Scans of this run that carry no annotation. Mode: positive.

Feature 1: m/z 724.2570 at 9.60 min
101.069,21%
120.970,19%
486.098,16%
509.177,22%
510.191,18%
683.232,100%
683.324,18%
684.235,34%
685.230,45%
686.247,29%

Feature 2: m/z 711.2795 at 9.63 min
175.016,8%
223.045,8%
279.111,10%
329.917,8%
509.189,10%
621.312,29%
622.318,8%
643.292,100%
644.294,43%
645.298,19%

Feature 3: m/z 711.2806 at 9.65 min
213.155,10%
243.180,9%
279.115,18%
453.129,9%
509.185,10%
510.176,11%
621.305,26%
643.295,100%
643.407,9%
644.298,32%

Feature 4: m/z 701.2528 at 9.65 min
80.948,15%
177.087,25%
230.131,14%
230.252,16%
449.844,14%
643.296,100%
643.398,20%
644.299,39%
661.296,19%
662.338,14%

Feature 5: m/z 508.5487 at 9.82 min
88.074,11%
104.014,11%
151.008,13%
162.052,11%
166.091,11%
168.036,25%
184.889,25%
195.179,12%
506.546,12%
508.542,100%

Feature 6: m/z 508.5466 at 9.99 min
142.936,14%
165.919,14%
176.067,22%
256.263,14%
257.264,14%
283.255,24%
284.295,15%
450.333,14%
497.183,16%
508.547,100%

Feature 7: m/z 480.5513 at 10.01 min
184.885,12%
184.904,10%
226.243,8%
242.281,14%
256.300,8%
258.268,8%
287.336,8%
295.043,10%
464.521,8%
480.553,100%

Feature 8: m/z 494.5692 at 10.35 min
105.990,16%
162.996,12%
184.889,40%
208.896,14%
226.246,13%
226.952,13%
309.103,14%
346.792,13%
492.552,13%
494.571,100%

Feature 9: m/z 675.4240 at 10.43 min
119.083,7%
182.895,7%
200.952,7%
206.893,7%
209.911,8%
302.983,7%
340.241,7%
557.923,7%
673.084,7%
675.429,100%

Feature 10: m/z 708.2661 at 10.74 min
96.920,22%
147.016,20%
162.988,20%
184.882,22%
216.915,21%
237.080,19%
582.991,19%
667.238,100%
668.243,45%
669.243,64%

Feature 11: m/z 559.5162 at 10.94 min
64.909,9%
132.000,8%
158.967,8%
166.101,8%
218.914,10%
226.945,8%
227.958,8%
230.990,10%
244.846,8%
559.514,100%

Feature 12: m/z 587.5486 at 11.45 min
158.960,15%
184.976,12%
190.018,11%
196.862,12%
204.059,10%
206.895,18%
213.971,10%
218.918,13%
301.068,13%
587.550,100%

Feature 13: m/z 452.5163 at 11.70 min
80.947,30%
90.979,38%
151.007,19%
158.962,30%
162.051,18%
176.068,22%
177.073,19%
244.166,19%
307.163,20%
452.520,100%

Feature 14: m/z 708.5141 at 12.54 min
495.269,50%
496.275,20%
497.264,12%
551.333,70%
552.338,25%
607.393,100%
608.396,59%
609.393,15%
663.454,72%
664.459,37%

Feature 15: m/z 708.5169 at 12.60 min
218.920,7%
495.269,47%
496.273,19%
551.334,71%
552.335,29%
607.395,100%
608.399,32%
663.460,89%
664.464,40%
665.470,11%

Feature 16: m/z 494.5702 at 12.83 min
162.054,3%
162.995,3%
183.063,3%
206.930,3%
242.281,6%
244.845,3%
251.742,3%
313.197,2%
412.074,3%
494.569,100%

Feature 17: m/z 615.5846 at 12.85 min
147.013,21%
163.001,15%
216.924,45%
226.951,23%
233.028,13%
241.055,15%
317.882,15%
340.972,16%
443.841,13%
615.580,100%

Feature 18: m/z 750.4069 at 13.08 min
128.955,10%
158.966,9%
226.952,22%
242.928,13%
379.912,10%
709.382,100%
710.381,31%
710.495,9%
711.384,29%
712.383,22%

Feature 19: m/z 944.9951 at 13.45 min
96.055,68%
125.033,59%
140.146,53%
334.973,65%
511.761,50%
511.928,77%
677.257,54%
706.717,54%
863.852,55%
944.986,100%

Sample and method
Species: Homo sapiens
Acquired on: maXis
This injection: method: C18 reversed-phase, positive ESI, maXis qTOF; material: mouth rinse
Dataset: Cross Sectional CF Sputum Samples
Tags: cystic fibrosis, sputum
